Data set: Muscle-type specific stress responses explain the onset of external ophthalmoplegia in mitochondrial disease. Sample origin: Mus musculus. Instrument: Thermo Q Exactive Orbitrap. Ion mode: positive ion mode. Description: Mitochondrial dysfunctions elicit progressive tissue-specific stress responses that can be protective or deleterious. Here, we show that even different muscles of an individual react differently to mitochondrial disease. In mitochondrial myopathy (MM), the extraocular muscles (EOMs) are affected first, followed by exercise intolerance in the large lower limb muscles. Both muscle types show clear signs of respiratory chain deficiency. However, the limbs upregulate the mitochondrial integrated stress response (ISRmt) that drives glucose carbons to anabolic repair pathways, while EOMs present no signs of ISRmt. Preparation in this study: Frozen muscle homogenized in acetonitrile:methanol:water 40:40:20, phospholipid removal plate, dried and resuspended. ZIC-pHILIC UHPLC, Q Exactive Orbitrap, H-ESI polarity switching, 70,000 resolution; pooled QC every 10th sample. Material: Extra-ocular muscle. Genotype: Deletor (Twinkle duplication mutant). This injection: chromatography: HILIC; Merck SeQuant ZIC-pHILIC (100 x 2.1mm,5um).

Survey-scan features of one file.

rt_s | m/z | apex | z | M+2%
393 | 161.092 | 7.8e5 | 1 | -
393 | 280.138 | 3.6e5 | - | -
394 | 118.082 | 1.0e5 | - | -
395 | 302.125 | 1.9e6 | 1 | -
395 | 282.143 | 2.3e5 | - | -
395 | 417.178 | 1.6e5 | - | -
395 | 267.159 | 1.1e5 | - | -
396 | 137.036 | 3.3e5 | - | -
396 | 299.170 | 1.4e5 | - | -
396 | 118.050 | 1.1e5 | - | -
396 | 297.131 | 1.0e5 | - | -
398 | 72.081 | 2.8e5 | - | -
399 | 137.040 | 1.8e6 | - | -
399 | 137.038 | 7.4e5 | - | -
399 | 165.076 | 1.9e5 | - | -
399 | 281.105 | 9.5e4 | - | -
400 | 137.054 | 3.8e5 | - | -
400 | 264.124 | 1.9e5 | - | -
400 | 186.087 | 1.5e5 | - | -
400 | 149.023 | 1.3e5 | - | -
400 | 392.233 | 1.3e5 | - | -
401 | 59.061 | 1.0e6 | - | -
401 | 248.237 | 4.6e5 | 1 | -
401 | 67.029 | 1.6e5 | - | -
401 | 180.102 | 1.2e5 | - | -
402 | 154.072 | 6.7e5 | - | -
402 | 188.164 | 3.0e5 | - | -
402 | 274.081 | 2.5e5 | - | -
402 | 266.123 | 2.2e5 | - | -
402 | 331.002 | 1.7e5 | - | -
402 | 234.077 | 1.4e5 | - | -
403 | 240.109 | 2.0e6 | - | -
403 | 178.072 | 7.7e5 | - | -
403 | 329.005 | 4.4e5 | - | -
403 | 160.062 | 2.0e5 | - | -
403 | 73.065 | 1.8e5 | - | -
403 | 157.097 | 1.7e5 | - | -
403 | 139.018 | 1.5e5 | - | -
403 | 176.128 | 9.4e4 | - | -
404 | 69.045 | 1.8e6 | - | -
404 | 175.002 | 1.3e6 | 1 | 9
404 | 250.105 | 1.0e6 | - | -
404 | 295.066 | 8.4e5 | - | -
404 | 192.160 | 8.2e5 | - | -
404 | 407.206 | 7.1e5 | - | -
404 | 119.035 | 5.8e5 | - | -
404 | 132.077 | 5.6e5 | - | -
404 | 151.097 | 4.8e5 | - | -
404 | 182.104 | 4.7e5 | - | -
404 | 218.211 | 3.4e5 | - | -
404 | 137.089 | 3.3e5 | - | -
404 | 246.206 | 3.1e5 | - | -
404 | 64.016 | 2.7e5 | - | -
404 | 217.118 | 2.1e5 | - | -
404 | 419.315 | 2.0e5 | - | -
404 | 146.081 | 2.0e5 | - | -
404 | 200.054 | 1.8e5 | - | -
404 | 167.107 | 1.8e5 | - | -
404 | 266.152 | 1.8e5 | - | -
404 | 144.138 | 1.6e5 | - | -
404 | 171.076 | 1.5e5 | - | -
404 | 162.076 | 1.5e5 | - | -
404 | 224.114 | 1.5e5 | - | -
404 | 234.206 | 1.4e5 | - | -
404 | 191.111 | 1.3e5 | - | -
404 | 142.123 | 1.2e5 | - | -
404 | 200.128 | 1.1e5 | - | -
404 | 143.107 | 9.9e4 | - | -
406 | 137.041 | 2.0e6 | - | -
406 | 187.108 | 8.9e5 | 1 | -
406 | 198.087 | 5.8e5 | - | -
406 | 137.002 | 3.9e5 | - | -
406 | 138.030 | 2.1e5 | - | -
406 | 311.040 | 1.9e5 | - | -
406 | 56.013 | 1.4e5 | - | -
406 | 339.345 | 1.2e5 | - | -
406 | 136.038 | 9.4e4 | - | -
406 | 158.097 | 9.2e4 | - | -
407 | 59.061 | 1.4e6 | - | -
407 | 88.076 | 1.4e6 | - | -
407 | 197.113 | 6.3e5 | - | -
407 | 137.032 | 3.0e5 | - | -
407 | 72.081 | 3.0e5 | - | -
407 | 114.091 | 2.0e5 | - | -
407 | 55.029 | 1.6e5 | - | -
407 | 266.088 | 9.4e4 | - | -
408 | 102.066 | 1.5e6 | - | -
408 | 197.078 | 5.5e5 | - | -
408 | 219.098 | 3.4e5 | - | -
408 | 137.062 | 2.8e5 | - | -
408 | 84.044 | 2.2e5 | - | -
408 | 327.141 | 2.1e5 | - | -
408 | 307.151 | 1.6e5 | - | -
409 | 163.133 | 5.4e5 | - | -
409 | 190.082 | 3.6e5 | - | -
409 | 241.112 | 2.5e5 | - | -
409 | 214.180 | 1.2e5 | - | -
410 | 276.101 | 2.0e6 | 1 | 5
410 | 242.158 | 3.8e5 | - | -
410 | 138.066 | 3.3e5 | - | -
